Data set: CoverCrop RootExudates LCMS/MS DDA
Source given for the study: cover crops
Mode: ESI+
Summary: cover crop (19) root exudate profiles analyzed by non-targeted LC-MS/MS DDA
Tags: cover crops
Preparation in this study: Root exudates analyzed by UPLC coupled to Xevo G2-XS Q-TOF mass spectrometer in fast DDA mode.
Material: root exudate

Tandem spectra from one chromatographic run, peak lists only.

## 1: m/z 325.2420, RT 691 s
Peak	m/e	RelativeIntensity
1	102.087	14
2	175.108	17
3	199.132	12
4	240.100	12
5	243.896	23
6	278.947	11
7	283.307	14
8	284.291	37
9	284.303	100
10	285.314	19

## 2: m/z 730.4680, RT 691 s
Peak	m/e	RelativeIntensity
1	133.087	1
2	303.119	1
3	397.295	1
4	406.310	1
5	537.483	1
6	701.945	1
7	730.476	100

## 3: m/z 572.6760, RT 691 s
Peak	m/e	RelativeIntensity
1	210.160	82
2	457.206	95
3	492.239	93
4	494.281	73
5	509.317	98
6	514.268	82
7	528.113	80
8	549.346	89
9	564.368	100
10	568.040	69

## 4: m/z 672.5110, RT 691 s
Peak	m/e	RelativeIntensity
1	89.059	31
2	117.093	17
3	133.087	100
4	177.114	39
5	285.276	13
6	459.273	7
7	483.824	8
8	655.501	31
9	655.525	12
10	656.512	8

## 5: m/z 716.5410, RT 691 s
Peak	m/e	RelativeIntensity
1	133.087	100
2	161.119	19
3	177.120	70
4	221.143	24
5	285.291	36
6	343.301	22
7	667.399	40
8	699.520	52
9	700.534	25
10	716.539	43

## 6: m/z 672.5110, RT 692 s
Peak	m/e	RelativeIntensity
1	89.061	56
2	117.098	24
3	133.081	55
4	133.088	73
5	177.113	100
6	285.278	28
7	329.310	19
8	650.735	19
9	655.493	48
10	655.514	55

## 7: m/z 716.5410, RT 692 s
Peak	m/e	RelativeIntensity
1	89.062	100
2	117.089	65
3	133.088	74
4	177.110	39
5	221.141	27
6	265.171	41
7	285.281	32
8	668.099	41
9	699.524	44
10	716.538	69

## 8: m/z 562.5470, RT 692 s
Peak	m/e	RelativeIntensity
1	281.297	100
2	282.273	10
3	282.289	17
4	377.268	6

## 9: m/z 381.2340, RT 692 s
Peak	m/e	RelativeIntensity
1	135.125	69
2	148.131	69
3	150.124	43
4	194.201	47
5	225.161	63
6	254.879	100
7	320.163	50
8	339.153	49
9	340.268	63
10	381.232	57

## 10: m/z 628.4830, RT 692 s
Peak	m/e	RelativeIntensity
1	89.060	79
2	117.089	24
3	133.085	100
4	133.098	19
5	134.091	25
6	177.111	35
7	265.168	15
8	415.252	22
9	541.333	17
10	611.465	28

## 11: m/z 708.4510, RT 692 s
Peak	m/e	RelativeIntensity
1	133.087	41
2	160.148	100
3	375.104	46
4	560.135	39
5	611.872	35
6	623.170	87
7	637.805	53

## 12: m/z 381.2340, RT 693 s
Peak	m/e	RelativeIntensity
1	151.022	42
2	165.093	55
3	187.115	36
4	238.138	35
5	239.155	54
6	253.134	40
7	270.162	38
8	275.165	45
9	281.179	58
10	340.262	100

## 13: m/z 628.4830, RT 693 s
Peak	m/e	RelativeIntensity
1	89.065	23
2	133.085	100
3	177.111	68
4	241.256	20
5	243.140	31
6	265.164	37
7	265.178	26
8	335.866	17
9	415.257	28
10	611.467	24

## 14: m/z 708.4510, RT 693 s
Peak	m/e	RelativeIntensity
1	263.215	60
2	342.228	58
3	437.236	71
4	457.030	90
5	499.348	100
6	520.345	99
7	558.474	84
8	634.486	65
9	651.345	61
10	663.458	63

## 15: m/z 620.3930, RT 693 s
Peak	m/e	RelativeIntensity
1	301.908	22
2	408.279	48
3	558.365	22
4	559.954	18
5	566.789	18
6	602.376	25
7	606.868	28
8	610.389	100
9	612.585	19
10	617.906	47

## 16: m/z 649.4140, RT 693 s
Peak	m/e	RelativeIntensity
1	95.052	53
2	113.122	65
3	133.098	100
4	239.237	62
5	281.180	63
6	437.219	75
7	437.243	63
8	449.273	54
9	643.093	54
10	643.776	88

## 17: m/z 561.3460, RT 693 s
Peak	m/e	RelativeIntensity
1	145.121	25
2	145.132	29
3	158.097	30
4	273.149	30
5	469.813	48
6	474.296	29
7	525.349	100
8	525.850	100
9	535.435	26
10	539.005	34

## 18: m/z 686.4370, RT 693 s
Peak	m/e	RelativeIntensity
1	71.085	21
2	133.091	20
3	301.288	39
4	372.400	29
5	510.622	100
6	531.381	26
7	544.272	28
8	615.375	50
9	650.006	27
10	651.526	37

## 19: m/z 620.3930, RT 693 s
Peak	m/e	RelativeIntensity
1	220.182	41
2	363.169	38
3	457.176	31
4	492.244	28
5	498.209	29
6	539.453	46
7	579.339	33
8	584.106	100
9	585.607	32
10	609.810	45

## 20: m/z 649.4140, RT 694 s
Peak	m/e	RelativeIntensity
1	87.084	62
2	161.116	65
3	208.141	96
4	274.172	80
5	292.186	90
6	336.209	64
7	495.332	62
8	527.331	82
9	596.408	100
10	628.391	68

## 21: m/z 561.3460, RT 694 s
Peak	m/e	RelativeIntensity
1	145.174	14
2	281.294	14
3	283.157	14
4	402.460	13
5	439.816	18
6	490.266	16
7	500.111	14
8	525.352	100
9	525.852	52
10	526.346	14

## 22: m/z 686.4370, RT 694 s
Peak	m/e	RelativeIntensity
1	86.915	41
2	117.086	52
3	186.122	58
4	213.231	59
5	301.858	44
6	378.230	54
7	407.322	100
8	470.203	61
9	662.805	52
10	665.423	61

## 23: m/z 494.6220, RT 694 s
Peak	m/e	RelativeIntensity
1	158.097	79
2	211.210	67
3	213.104	98
4	242.222	71
5	261.127	100
6	289.178	64
7	299.255	79
8	383.150	79
9	397.174	79
10	398.890	79

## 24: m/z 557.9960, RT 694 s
Peak	m/e	RelativeIntensity
1	131.074	77
2	133.087	97
3	249.142	61
4	256.273	51
5	279.105	69
6	281.104	100
7	281.118	91
8	319.259	66
9	525.355	90
10	542.127	57

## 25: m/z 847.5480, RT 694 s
Peak	m/e	RelativeIntensity
1	201.119	1
2	391.148	2
3	590.362	2
4	647.916	1
5	648.399	1
6	743.580	3
7	745.953	2
8	749.853	1
9	823.139	2
10	847.547	100

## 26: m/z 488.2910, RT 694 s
Peak	m/e	RelativeIntensity
1	83.086	53
2	131.081	65
3	137.140	41
4	231.045	56
5	255.161	37
6	278.174	90
7	322.319	35
8	372.289	40
9	398.204	38
10	448.288	100

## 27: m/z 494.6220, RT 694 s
Peak	m/e	RelativeIntensity
1	89.058	70
2	95.085	64
3	177.117	64
4	210.075	76
5	283.175	67
6	327.290	100
7	334.140	80
8	477.349	68
9	479.393	62
10	485.886	61

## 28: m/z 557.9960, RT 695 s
Peak	m/e	RelativeIntensity
1	131.069	100
2	177.111	52
3	246.996	41
4	281.118	87
5	304.276	44
6	323.258	42
7	349.237	73
8	399.177	37
9	458.711	40
10	497.249	38

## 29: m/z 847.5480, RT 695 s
Peak	m/e	RelativeIntensity
1	173.163	1
2	576.337	2
3	627.325	2
4	641.314	2
5	789.706	2
6	789.736	2
7	824.412	2
8	830.561	3
9	839.029	2
10	847.548	100

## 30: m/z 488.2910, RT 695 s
Peak	m/e	RelativeIntensity
1	117.090	37
2	193.113	44
3	211.139	45
4	267.209	49
5	292.356	42
6	320.125	37
7	360.987	63
8	404.322	100
9	415.303	37
10	447.271	50

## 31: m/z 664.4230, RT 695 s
Peak	m/e	RelativeIntensity
1	133.089	68
2	147.104	100
3	175.135	67
4	234.113	73
5	311.110	76
6	424.269	86
7	500.747	76
8	523.019	80
9	584.256	80
10	641.367	63

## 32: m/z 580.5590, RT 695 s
Peak	m/e	RelativeIntensity
1	252.155	2
2	282.280	100
3	283.285	11
4	299.316	4
5	325.330	2
6	342.348	2
7	562.561	5
8	563.552	15
9	564.545	4

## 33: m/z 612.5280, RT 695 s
Peak	m/e	RelativeIntensity
1	255.232	100
2	256.235	10
3	283.264	88
4	284.268	11

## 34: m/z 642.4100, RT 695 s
Peak	m/e	RelativeIntensity
1	101.062	55
2	117.091	83
3	127.153	36
4	175.129	31
5	186.122	100
6	210.121	39
7	254.167	60
8	352.194	36
9	561.396	40
10	575.768	45

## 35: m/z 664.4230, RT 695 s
Peak	m/e	RelativeIntensity
1	114.077	61
2	117.086	60
3	117.093	100
4	177.032	61
5	381.233	53
6	417.268	56
7	490.403	96
8	636.057	55

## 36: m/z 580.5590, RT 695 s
Peak	m/e	RelativeIntensity
1	186.104	2
2	193.144	6
3	282.279	100
4	283.278	8
5	283.289	6
6	324.337	2
7	342.361	4
8	443.339	4
9	563.551	10
10	563.570	4

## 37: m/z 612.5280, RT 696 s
Peak	m/e	RelativeIntensity
1	255.232	98
2	256.236	10
3	283.264	100
4	284.266	11

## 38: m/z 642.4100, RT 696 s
Peak	m/e	RelativeIntensity
1	89.061	95
2	164.120	23
3	186.128	60
4	191.130	34
5	403.009	100
6	477.288	27
7	503.302	32
8	518.357	50
9	601.313	26
10	608.837	30

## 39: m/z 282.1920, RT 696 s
Peak	m/e	RelativeIntensity
1	106.065	2
2	134.097	100
3	135.099	4
4	135.109	4
5	210.127	4
6	211.135	18
7	212.144	2

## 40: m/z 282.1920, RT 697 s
Peak	m/e	RelativeIntensity
1	134.097	100
2	135.098	7
3	135.106	4
4	169.088	2
5	210.132	4
6	211.136	19

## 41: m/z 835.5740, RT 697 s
Peak	m/e	RelativeIntensity
1	395.236	1
2	585.293	1
3	696.130	1
4	696.406	1
5	767.474	15
6	767.509	3
7	768.473	5
8	768.491	2
9	817.193	1
10	835.578	100

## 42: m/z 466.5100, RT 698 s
Peak	m/e	RelativeIntensity
1	92.065	6
2	214.257	5
3	290.952	14
4	308.115	5
5	344.261	4
6	385.177	20
7	404.372	5
8	422.226	5
9	427.209	100
10	450.333	7

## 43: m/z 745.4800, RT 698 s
Peak	m/e	RelativeIntensity
1	195.005	3
2	395.231	100
3	396.234	13

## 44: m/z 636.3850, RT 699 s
Peak	m/e	RelativeIntensity
1	117.090	100
2	166.129	63
3	181.081	57
4	189.091	89
5	233.178	65
6	395.217	62
7	395.237	98
8	491.330	74
9	596.285	60
10	602.582	60

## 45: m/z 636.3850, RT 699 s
Peak	m/e	RelativeIntensity
1	109.106	70
2	133.092	52
3	175.132	75
4	184.084	38
5	355.202	35
6	411.198	32
7	416.237	46
8	600.415	100
9	601.367	34
10	633.172	51

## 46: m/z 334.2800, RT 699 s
Peak	m/e	RelativeIntensity
1	79.059	20
2	81.070	41
3	95.087	100
4	109.101	24
5	119.088	17
6	121.099	18
7	123.114	26
8	123.123	26
9	133.106	26
10	317.285	30

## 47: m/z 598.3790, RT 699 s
Peak	m/e	RelativeIntensity
1	208.139	48
2	267.180	62
3	296.714	48
4	373.108	48
5	395.220	78
6	480.953	58
7	507.307	54
8	555.190	100

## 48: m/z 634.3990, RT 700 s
Peak	m/e	RelativeIntensity
1	113.060	6
2	179.131	13
3	252.159	8
4	299.681	6
5	365.230	8
6	483.315	7
7	512.335	11
8	523.466	6
9	541.618	9
10	634.405	100

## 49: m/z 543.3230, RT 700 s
Peak	m/e	RelativeIntensity
1	89.064	86
2	111.120	67
3	189.145	57
4	199.144	69
5	391.240	100
6	425.314	59
7	465.266	94
8	469.653	84
9	498.220	59
10	502.307	88

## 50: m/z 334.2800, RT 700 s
Peak	m/e	RelativeIntensity
1	81.070	32
2	93.069	19
3	94.077	18
4	95.086	100
5	95.091	48
6	109.099	40
7	109.105	25
8	123.117	30
9	135.120	30
10	149.131	29

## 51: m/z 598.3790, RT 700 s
Peak	m/e	RelativeIntensity
1	150.107	71
2	213.121	60
3	231.162	66
4	257.252	71
5	395.223	59
6	396.735	52
7	518.003	100

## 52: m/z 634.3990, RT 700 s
Peak	m/e	RelativeIntensity
1	101.102	87
2	213.113	56
3	215.153	100
4	259.181	68
5	360.216	87
6	526.099	65
7	551.486	82
8	567.176	63
9	579.192	78
10	585.845	60

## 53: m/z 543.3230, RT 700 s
Peak	m/e	RelativeIntensity
1	161.122	62
2	267.134	100
3	302.182	65
4	341.737	85
5	395.241	77
6	425.255	85
7	427.213	100
8	466.128	81
9	499.334	85
10	506.317	69

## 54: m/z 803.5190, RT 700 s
Peak	m/e	RelativeIntensity
1	101.060	2
2	410.209	1
3	456.216	1
4	540.926	1
5	660.599	1
6	719.455	1
7	728.662	1
8	771.674	2
9	798.102	2
10	803.520	100

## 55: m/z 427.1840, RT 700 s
Peak	m/e	RelativeIntensity
1	95.091	15
2	121.109	20
3	142.941	100
4	305.085	13
5	337.212	13
6	347.258	39
7	370.231	14
8	387.177	20
9	387.241	31
10	387.282	15

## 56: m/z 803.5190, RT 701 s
Peak	m/e	RelativeIntensity
1	114.984	1
2	147.104	1
3	185.116	1
4	431.200	1
5	536.268	1
6	570.037	1
7	630.648	1
8	684.178	1
9	794.513	1
10	803.523	100

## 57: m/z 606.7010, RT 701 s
Peak	m/e	RelativeIntensity
1	146.130	45
2	171.114	58
3	403.120	53
4	406.388	51
5	522.731	100
6	526.295	78
7	547.358	77
8	563.526	48
9	566.784	69
10	583.393	53

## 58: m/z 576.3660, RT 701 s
Peak	m/e	RelativeIntensity
1	89.062	42
2	175.140	46
3	215.095	100
4	292.238	41
5	299.149	62
6	413.360	62
7	420.277	40
8	421.329	41
9	465.212	59
10	562.693	94

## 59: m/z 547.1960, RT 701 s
Peak	m/e	RelativeIntensity
1	117.031	28
2	194.124	7
3	389.212	100
4	389.233	18
5	390.216	16
6	395.228	8
7	411.210	6
8	419.303	7
9	483.254	9
10	528.695	24

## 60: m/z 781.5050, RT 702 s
Peak	m/e	RelativeIntensity
1	187.934	2
2	277.059	1
3	341.328	1
4	501.807	1
5	625.707	1
6	665.334	1
7	718.940	1
8	737.411	1
9	768.149	1
10	781.510	100

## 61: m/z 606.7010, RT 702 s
Peak	m/e	RelativeIntensity
1	177.026	76
2	228.138	44
3	259.906	51
4	266.178	46
5	377.134	44
6	395.227	100
7	423.312	94
8	497.482	73
9	535.399	48
10	584.858	61

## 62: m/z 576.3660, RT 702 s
Peak	m/e	RelativeIntensity
1	89.066	63
2	133.003	53
3	166.097	32
4	267.123	32
5	296.317	35
6	395.238	49
7	496.343	100
8	502.030	31
9	530.333	33
10	569.108	29

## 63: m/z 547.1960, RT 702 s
Peak	m/e	RelativeIntensity
1	117.032	35
2	140.074	9
3	263.050	8
4	389.213	100
5	389.228	25
6	390.215	20
7	390.237	17
8	395.238	22
9	419.314	10
10	483.258	9

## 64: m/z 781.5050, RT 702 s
Peak	m/e	RelativeIntensity
1	87.081	1
2	98.994	1
3	117.095	1
4	236.998	1
5	411.197	1
6	463.322	1
7	703.050	1
8	725.425	1
9	752.021	1
10	781.509	100

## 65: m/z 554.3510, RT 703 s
Peak	m/e	RelativeIntensity
1	103.082	50
2	131.107	31
3	147.098	43
4	147.107	23
5	298.275	60
6	326.310	100
7	365.906	39
8	383.300	27
9	517.376	39
10	530.057	24

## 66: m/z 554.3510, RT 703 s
Peak	m/e	RelativeIntensity
1	141.094	45
2	191.133	100
3	215.061	45
4	283.267	66
5	288.267	65
6	327.203	62
7	381.229	46
8	395.234	44
9	427.205	45
10	514.036	84

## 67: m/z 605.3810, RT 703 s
Peak	m/e	RelativeIntensity
1	133.086	10
2	155.001	7
3	164.117	6
4	177.116	11
5	237.161	8
6	335.220	12
7	432.283	8
8	465.335	6
9	565.392	7
10	605.382	100

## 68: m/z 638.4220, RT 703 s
Peak	m/e	RelativeIntensity
1	87.051	37
2	157.101	32
3	253.216	35
4	255.234	100
5	281.250	81
6	283.264	28
7	309.281	41
8	389.249	29
9	621.413	31
10	622.439	39

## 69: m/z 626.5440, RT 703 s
Peak	m/e	RelativeIntensity
1	255.232	23
2	256.239	19
3	269.252	49
4	283.261	100
5	283.271	36
6	284.260	16
7	297.285	76
8	298.285	20
9	491.450	18
10	578.368	20

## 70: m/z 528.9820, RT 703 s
Peak	m/e	RelativeIntensity
1	253.011	39
2	339.662	25
3	407.186	39
4	411.224	100
5	437.846	29
6	472.371	22
7	473.093	76
8	511.425	26
9	512.574	28
10	515.343	32

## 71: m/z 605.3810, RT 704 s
Peak	m/e	RelativeIntensity
1	159.146	11
2	186.120	16
3	297.195	18
4	359.251	17
5	429.212	9
6	506.494	11
7	570.346	22
8	576.390	9
9	584.373	9
10	605.375	100

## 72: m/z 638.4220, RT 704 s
Peak	m/e	RelativeIntensity
1	99.084	46
2	231.165	44
3	255.233	87
4	281.260	82
5	283.262	96
6	309.273	100
7	403.260	45
8	447.293	54
9	505.338	44
10	600.394	46

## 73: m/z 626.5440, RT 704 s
Peak	m/e	RelativeIntensity
1	99.047	16
2	255.238	14
3	269.249	100
4	283.261	78
5	283.272	28
6	284.264	17
7	297.283	44
8	395.222	16
9	581.328	17
10	589.366	18

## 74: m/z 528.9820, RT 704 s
Peak	m/e	RelativeIntensity
1	134.080	52
2	149.094	40
3	293.039	40
4	335.101	52
5	344.255	42
6	389.391	48
7	407.181	100
8	417.187	40
9	453.113	59
10	491.589	48

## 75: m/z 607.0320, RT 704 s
Peak	m/e	RelativeIntensity
1	58.070	38
2	133.095	100
3	165.103	56
4	175.133	40
5	394.330	43
6	395.230	57
7	408.231	35
8	438.238	39
9	495.120	36
10	564.336	45

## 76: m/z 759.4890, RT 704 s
Peak	m/e	RelativeIntensity
1	147.104	1
2	207.076	3
3	365.223	1
4	572.772	4
5	666.409	1
6	699.142	3
7	701.509	2
8	715.578	2
9	717.900	1
10	759.497	100

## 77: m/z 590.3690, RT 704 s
Peak	m/e	RelativeIntensity
1	231.157	100
2	309.338	70
3	332.202	49
4	395.247	68
5	426.867	52
6	445.287	50
7	449.291	72
8	510.342	93
9	554.875	70
10	555.373	86

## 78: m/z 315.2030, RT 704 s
Peak	m/e	RelativeIntensity
1	117.069	18
2	131.088	25
3	133.102	100
4	134.106	13
5	145.105	10
6	157.103	12
7	159.116	27
8	173.136	77
9	191.146	11
10	255.222	11

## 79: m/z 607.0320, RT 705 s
Peak	m/e	RelativeIntensity
1	117.098	49
2	144.072	51
3	329.154	61
4	405.445	43
5	524.230	44
6	547.411	65
7	548.373	100
8	589.335	53
9	590.358	65
10	593.019	53

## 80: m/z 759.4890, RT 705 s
Peak	m/e	RelativeIntensity
1	130.105	1
2	218.143	1
3	309.160	1
4	521.391	1
5	571.125	1
6	640.432	1
7	696.417	1
8	710.945	1
9	738.503	1
10	759.497	100

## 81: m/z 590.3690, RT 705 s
Peak	m/e	RelativeIntensity
1	123.123	38
2	208.139	38
3	288.196	37
4	310.162	39
5	375.267	36
6	390.137	40
7	407.202	40
8	449.250	39
9	554.373	100
10	584.379	45

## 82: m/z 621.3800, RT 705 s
Peak	m/e	RelativeIntensity
1	96.921	46
2	158.089	51
3	230.146	40
4	392.889	37
5	395.254	39
6	455.240	64
7	479.301	37
8	489.123	37
9	537.174	41
10	574.997	100

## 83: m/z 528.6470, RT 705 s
Peak	m/e	RelativeIntensity
1	221.069	45
2	255.110	51
3	262.180	71
4	407.189	56
5	427.218	55
6	440.360	100
7	441.397	56
8	446.188	53
9	455.307	72
10	465.335	48

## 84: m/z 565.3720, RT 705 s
Peak	m/e	RelativeIntensity
1	59.050	41
2	117.092	54
3	214.115	27
4	263.167	31
5	377.212	46
6	395.227	30
7	441.798	37
8	442.798	65
9	543.352	49
10	565.370	100

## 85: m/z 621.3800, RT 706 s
Peak	m/e	RelativeIntensity
1	111.085	2
2	388.143	2
3	400.702	2
4	411.204	2
5	455.151	2
6	502.347	4
7	535.827	2
8	548.503	2
9	585.263	2
10	621.386	100

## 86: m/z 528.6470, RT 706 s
Peak	m/e	RelativeIntensity
1	163.124	55
2	193.905	63
3	245.143	66
4	363.131	68
5	398.208	71
6	429.205	79
7	488.194	81
8	488.334	100
9	501.311	81
10	520.336	98

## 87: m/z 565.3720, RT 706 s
Peak	m/e	RelativeIntensity
1	117.091	58
2	233.097	61
3	233.818	63
4	395.239	65
5	396.243	54
6	396.258	77
7	412.220	60
8	442.806	100
9	521.373	61
10	543.682	49

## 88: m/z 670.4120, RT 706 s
Peak	m/e	RelativeIntensity
1	105.078	37
2	290.167	43
3	297.153	37
4	319.108	38
5	567.012	37
6	622.375	43
7	622.395	58
8	622.892	100
9	630.396	36
10	630.890	44

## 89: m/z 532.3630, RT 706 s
Peak	m/e	RelativeIntensity
1	59.050	60
2	112.115	30
3	117.089	72
4	153.138	28
5	175.136	100
6	250.181	52
7	409.173	52
8	492.314	28
9	514.478	30
10	515.400	31

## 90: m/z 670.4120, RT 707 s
Peak	m/e	RelativeIntensity
1	177.111	49
2	283.267	64
3	389.298	100
4	544.159	44
5	549.604	49
6	559.498	43
7	585.648	54
8	622.387	50
9	622.881	50
10	652.437	66

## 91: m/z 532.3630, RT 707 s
Peak	m/e	RelativeIntensity
1	117.093	100
2	175.141	16
3	205.137	19
4	233.177	27
5	250.173	55
6	251.188	70
7	460.545	19
8	487.397	15
9	492.236	16
10	532.370	40

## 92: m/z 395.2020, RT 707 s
Peak	m/e	RelativeIntensity
1	98.991	44
2	124.934	90
3	124.943	50
4	155.028	65
5	168.064	60
6	255.073	51
7	255.085	78
8	283.101	100
9	284.118	41
10	355.198	39

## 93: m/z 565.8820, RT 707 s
Peak	m/e	RelativeIntensity
1	117.094	39
2	217.201	34
3	322.270	46
4	366.319	35
5	395.223	35
6	427.232	26
7	442.800	100
8	475.287	26
9	543.679	26
10	544.298	27

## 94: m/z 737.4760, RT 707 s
Peak	m/e	RelativeIntensity
1	135.080	2
2	177.111	2
3	309.119	3
4	428.222	2
5	602.394	6
6	622.076	2
7	640.729	2
8	662.436	2
9	688.423	3
10	737.474	100

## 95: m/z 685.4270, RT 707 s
Peak	m/e	RelativeIntensity
1	103.080	2
2	175.141	3
3	210.118	3
4	271.270	2
5	315.180	4
6	336.294	2
7	374.288	3
8	571.009	2
9	643.920	2
10	685.437	100

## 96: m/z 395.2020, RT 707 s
Peak	m/e	RelativeIntensity
1	124.938	100
2	124.946	45
3	132.102	20
4	159.117	30
5	186.122	42
6	209.137	30
7	235.151	20
8	237.129	27
9	255.074	72
10	283.108	40

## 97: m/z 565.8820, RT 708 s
Peak	m/e	RelativeIntensity
1	237.164	75
2	278.708	44
3	310.323	49
4	406.035	43
5	442.806	55
6	521.307	47
7	525.322	91
8	539.999	52
9	540.326	100
10	543.340	46

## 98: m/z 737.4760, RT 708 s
Peak	m/e	RelativeIntensity
1	112.109	1
2	279.179	1
3	585.837	1
4	621.076	2
5	666.829	1
6	673.462	1
7	679.929	1
8	688.451	1
9	689.436	2
10	737.486	100

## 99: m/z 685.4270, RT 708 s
Peak	m/e	RelativeIntensity
1	117.087	3
2	241.232	3
3	349.153	2
4	413.268	4
5	494.792	2
6	644.985	2
7	651.408	2
8	667.459	2
9	669.650	2
10	685.435	100

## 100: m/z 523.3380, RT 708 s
Peak	m/e	RelativeIntensity
1	192.155	13
2	198.106	6
3	211.096	100
4	212.099	20
5	240.239	8
6	243.103	8
7	245.077	9
8	313.261	11
9	313.278	30
10	361.220	6
